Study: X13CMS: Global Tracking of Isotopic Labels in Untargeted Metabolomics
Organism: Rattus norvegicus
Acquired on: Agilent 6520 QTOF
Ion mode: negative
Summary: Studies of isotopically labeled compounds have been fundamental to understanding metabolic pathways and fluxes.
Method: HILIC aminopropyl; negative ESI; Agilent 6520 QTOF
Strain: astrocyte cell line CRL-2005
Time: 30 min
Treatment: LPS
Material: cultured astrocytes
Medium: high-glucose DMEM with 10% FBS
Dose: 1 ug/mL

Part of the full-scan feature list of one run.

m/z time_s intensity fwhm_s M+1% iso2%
1266.486 1060 2.6e3 19 - -
1155.496 1060 2.5e3 8 - -
1418.982 1060 2.4e3 57 - -
1141.982 1061 5.1e3 92 - -
797.498 1061 3.9e3 9 - -
938.484 1061 3.5e3 48 - -
1300.959 1061 3.2e3 13 - -
1377.961 1061 2.6e3 13 - -
1059.983 1062 6.2e3 99 - -
586.986 1062 5.7e3 74 - -
814.481 1062 3.3e3 70 - -
1036.953 1062 3.2e3 20 - -
1296.953 1062 2.6e3 8 - -
1306.475 1062 2.4e3 30 98 -
1452.960 1062 2.4e3 17 - -
1389.963 1062 2.2e3 13 - -
1073.001 1063 4.3e3 87 - -
826.502 1063 4.3e3 99 - -
1488.945 1063 2.6e3 32 - -
1371.961 1063 2.3e3 12 - -
784.998 1064 7.0e3 99 54 -
950.005 1064 4.8e3 78 - -
1019.487 1064 3.9e3 92 - -
1322.953 1064 3.3e3 69 - -
1142.487 1064 3.0e3 80 - -
897.970 1064 2.8e3 39 - -
1061.969 1064 2.6e3 26 - -
484.984 1064 2.6e3 8 - -
1283.952 1064 2.3e3 13 - -
1294.457 1064 2.3e3 20 - -
340.122 1065 1.0e4 43 - -
376.098 1065 5.7e3 41 - -
739.993 1065 4.7e3 130 - -
1428.978 1065 3.1e3 85 - -
340.980 1065 2.7e3 30 - -
669.985 1065 2.5e3 14 - -
1352.939 1065 2.5e3 22 - -
644.954 1065 2.4e3 12 - -
365.263 1065 2.3e3 20 - -
1486.939 1065 2.3e3 12 - -
1354.958 1065 2.2e3 19 - -
896.484 1066 4.1e3 88 - -
1364.945 1066 3.0e3 50 - -
1448.946 1066 2.6e3 11 - -
1021.987 1066 2.6e3 16 - -
1382.945 1067 2.5e3 12 - -
1435.925 1067 2.5e3 8 - -
1212.464 1067 2.4e3 23 - -
1171.472 1067 2.3e3 22 - -
977.984 1068 6.5e3 101 92 -
586.966 1068 5.5e3 11 - -
1142.981 1068 4.1e3 94 - -
1335.966 1068 3.2e3 101 - -
838.986 1068 3.1e3 25 - -
1406.933 1068 3.1e3 48 - -
1172.966 1068 2.9e3 21 - -
1476.935 1068 2.4e3 22 - -
1102.990 1068 4.8e3 98 - -
1047.960 1068 4.2e3 57 - -
1346.983 1068 4.0e3 92 94 -
181.064 1068 3.7e3 15 - -
1090.468 1068 3.1e3 42 - -
1125.993 1068 2.9e3 12 - -
966.465 1068 2.7e3 50 - -
1202.957 1068 2.4e3 20 - -
1255.944 1068 2.3e3 20 - -
257.044 1068 2.2e3 12 - -
1298.954 1068 2.2e3 17 - -
937.986 1069 9.4e3 106 - -
867.503 1069 4.7e3 98 105 -
826.993 1069 4.3e3 81 - -
1294.958 1069 3.8e3 69 72 -
1254.456 1069 3.0e3 29 - -
815.486 1069 2.9e3 29 - -
726.965 1069 2.8e3 8 - -
1265.478 1069 2.6e3 5 - -
756.490 1069 2.3e3 5 - -
1019.986 1070 8.1e3 108 76 -
743.988 1070 5.3e3 35 - -
785.988 1070 4.5e3 37 - -
937.485 1070 4.2e3 98 - -
1171.970 1070 3.9e3 84 - -
1007.467 1070 2.9e3 36 - -
1172.468 1070 2.7e3 32 - -
1218.942 1070 2.7e3 12 - -
566.994 1070 2.5e3 32 - -
636.032 1070 2.3e3 9 - -
949.988 1071 4.5e3 20 - -
1376.957 1071 3.1e3 54 - -
1184.478 1071 2.6e3 13 - -
1242.418 1071 2.3e3 6 - -
1078.454 1071 2.2e3 12 - -
814.975 1072 5.5e3 70 - -
1183.986 1072 5.2e3 99 - -
1060.982 1072 5.0e3 100 - -
1252.946 1072 3.6e3 41 - -
1254.976 1072 3.2e3 97 - -
1281.944 1072 3.1e3 30 - -
1334.941 1072 3.1e3 21 - -
920.509 1072 3.0e3 16 - -
726.952 1072 2.9e3 8 - -
1394.941 1072 2.8e3 34 - -
1404.946 1072 2.7e3 47 126 -
1318.958 1072 2.5e3 8 - -
703.972 1072 2.4e3 22 - -
1441.942 1072 2.2e3 5 - -
1129.958 1073 3.9e3 35 106 -
1276.964 1073 3.7e3 15 - -
702.982 1073 3.5e3 27 - -
797.496 1073 3.4e3 6 - -
1199.948 1073 3.1e3 20 117 -
1106.934 1073 2.8e3 15 - -
972.960 1073 2.7e3 7 - -
1363.943 1073 2.6e3 34 - -
1269.944 1073 2.5e3 22 - -
1189.944 1073 2.4e3 16 - -
1259.944 1073 2.2e3 14 - -
1088.966 1074 4.1e3 83 - -
776.014 1074 3.1e3 11 - -
1044.970 1074 2.9e3 20 - -
1160.449 1074 2.2e3 16 - -
896.979 1075 5.9e3 85 - -
1240.959 1075 4.2e3 96 - -
1253.967 1075 3.8e3 100 - -
1061.480 1075 3.1e3 25 - -
1487.937 1075 2.7e3 40 - -
1183.483 1075 2.6e3 18 - -
931.978 1075 2.4e3 11 - -
1257.949 1075 2.3e3 17 - -
1310.918 1075 2.2e3 15 - -
1336.455 1075 2.2e3 14 121 -
1048.957 1076 4.8e3 63 - -
1212.966 1076 4.0e3 104 - -
612.017 1076 3.9e3 7 - -
1323.942 1076 3.8e3 63 90 -
978.487 1076 3.7e3 95 - -
1008.468 1076 3.1e3 30 - -
644.942 1076 2.9e3 11 - -
939.979 1076 2.8e3 32 - -
1147.934 1076 2.6e3 14 - -
774.476 1076 2.6e3 43 - -
1452.934 1076 2.4e3 6 - -
1266.479 1076 2.3e3 10 - -
813.980 1077 7.1e3 96 - -
1206.977 1077 3.8e3 14 - -
744.975 1077 3.3e3 46 - -
967.480 1077 2.9e3 84 - -
1049.465 1077 2.9e3 43 - -
1165.983 1077 2.8e3 11 - -
833.962 1077 2.6e3 9 - -
1236.960 1077 2.5e3 8 - -
1283.454 1077 2.4e3 31 - -
1348.941 1077 2.3e3 8 - -
925.959 1078 6.1e3 67 65 -
731.972 1078 5.0e3 72 - -
1241.944 1078 4.5e3 57 - -
855.484 1078 4.2e3 101 77 -
1172.947 1078 2.8e3 14 - -
1283.933 1078 2.8e3 22 - -
1025.939 1078 2.7e3 9 - -
1393.923 1078 2.7e3 36 - -
1089.469 1078 2.7e3 37 - -
1370.930 1078 2.6e3 13 - -
752.949 1078 2.6e3 22 - -
861.978 1078 2.5e3 7 - -
1359.942 1078 2.5e3 7 - -
1353.926 1078 2.3e3 13 - -
1298.921 1078 2.2e3 10 - -
856.984 1079 1.1e4 122 - -
895.982 1079 7.6e3 106 - -
1007.958 1079 5.3e3 68 - -
880.987 1079 3.9e3 12 - -
732.963 1079 3.6e3 52 - -
1090.972 1079 3.6e3 78 - -
1130.467 1079 2.3e3 39 104 -
815.972 1079 2.3e3 17 - -
855.985 1080 1.1e4 100 - -
1006.962 1080 4.6e3 66 - -
1211.976 1080 3.9e3 96 - -
1117.944 1080 3.1e3 51 - -
1101.476 1080 3.1e3 8 - -
774.468 1080 2.7e3 7 - -
1271.930 1080 2.7e3 23 - -
920.984 1080 2.5e3 10 - -
1079.952 1080 2.5e3 16 - -
1371.915 1080 2.3e3 11 - -
744.482 1080 2.3e3 8 - -
773.986 1081 1.0e4 96 - -
1077.941 1081 5.3e3 66 - -
773.476 1081 3.7e3 71 - -
1312.922 1081 3.3e3 10 - -
1136.931 1081 3.3e3 14 - -
1202.938 1081 2.6e3 10 - -
1299.913 1081 2.4e3 18 - -
909.489 1081 2.4e3 11 - -
778.959 1081 2.2e3 16 - -
938.986 1082 8.2e3 111 - -
966.958 1082 5.2e3 63 - -
885.463 1082 3.2e3 49 - -
1048.466 1082 2.7e3 50 - -
